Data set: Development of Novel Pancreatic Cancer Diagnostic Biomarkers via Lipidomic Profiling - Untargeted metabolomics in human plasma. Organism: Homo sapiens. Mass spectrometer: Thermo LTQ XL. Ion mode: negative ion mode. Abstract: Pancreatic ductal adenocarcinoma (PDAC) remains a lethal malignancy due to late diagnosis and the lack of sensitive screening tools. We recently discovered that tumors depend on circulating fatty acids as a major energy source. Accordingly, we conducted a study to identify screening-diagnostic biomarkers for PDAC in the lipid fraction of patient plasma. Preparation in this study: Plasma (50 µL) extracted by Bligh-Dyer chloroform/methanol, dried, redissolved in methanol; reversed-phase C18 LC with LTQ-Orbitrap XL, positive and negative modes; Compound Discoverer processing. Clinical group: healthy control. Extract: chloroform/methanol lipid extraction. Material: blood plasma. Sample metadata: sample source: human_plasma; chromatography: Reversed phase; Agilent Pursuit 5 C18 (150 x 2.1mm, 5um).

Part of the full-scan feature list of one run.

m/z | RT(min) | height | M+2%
159.1 | 16.70 | 2.4e4 | -
169.0 | 16.92 | 2.3e4 | -
139.0 | 16.98 | 4.8e4 | -
147.0 | 17.10 | 1.7e5 | -
229.2 | 17.10 | 3.2e4 | -
62.0 | 17.10 | 2.9e4 | -
121.9 | 17.10 | 2.8e4 | -
213.0 | 17.29 | 3.6e4 | -
238.9 | 17.40 | 1.5e5 | -
306.9 | 17.40 | 9.5e4 | -
170.9 | 17.40 | 8.8e4 | -
105.0 | 17.40 | 8.1e4 | -
249.0 | 17.41 | 2.8e5 | -
316.9 | 17.41 | 1.2e5 | -
362.9 | 17.41 | 5.8e4 | -
295.0 | 17.46 | 1.1e5 | -
310.9 | 17.46 | 9.8e4 | -
159.0 | 17.50 | 5.2e5 | 15
227.0 | 17.50 | 2.7e5 | -
288.9 | 17.50 | 1.9e5 | -
216.9 | 17.50 | 1.5e5 | -
148.9 | 17.51 | 1.7e5 | -
273.0 | 17.51 | 9.7e4 | -
304.9 | 17.51 | 9.7e4 | -
262.9 | 17.51 | 7.4e4 | -
150.9 | 17.51 | 7.1e4 | -
278.9 | 17.52 | 9.7e4 | -
166.9 | 17.57 | 9.6e4 | -
191.9 | 17.57 | 8.0e4 | -
300.9 | 17.63 | 7.8e4 | -
154.9 | 17.63 | 7.6e4 | -
147.0 | 17.64 | 1.9e5 | -
344.0 | 17.64 | 1.0e5 | -
62.0 | 17.85 | 5.2e4 | -
91.0 | 17.87 | 1.4e6 | -
119.9 | 17.87 | 2.0e5 | -
94.9 | 17.87 | 1.0e5 | -
92.9 | 17.87 | 8.9e4 | -
154.9 | 17.91 | 5.9e4 | -
91.0 | 18.11 | 6.2e5 | -
310.9 | 18.11 | 5.6e4 | -
91.0 | 18.31 | 1.4e6 | -
89.0 | 18.45 | 6.1e4 | -
91.0 | 18.49 | 1.3e6 | -
316.9 | 18.58 | 7.4e4 | -
91.0 | 18.68 | 5.0e5 | -
89.0 | 18.69 | 5.9e4 | -
89.0 | 18.80 | 6.1e4 | -
166.9 | 18.85 | 5.5e4 | -
91.0 | 18.88 | 1.3e6 | -
91.0 | 19.29 | 1.4e6 | -
89.0 | 19.29 | 9.0e4 | -
187.1 | 19.33 | 4.7e4 | -
166.9 | 19.48 | 4.9e4 | -
91.0 | 19.59 | 7.5e5 | -
89.0 | 19.59 | 6.9e4 | -
91.0 | 19.71 | 6.9e5 | -
187.1 | 19.72 | 5.5e4 | -
166.9 | 19.75 | 4.8e4 | -
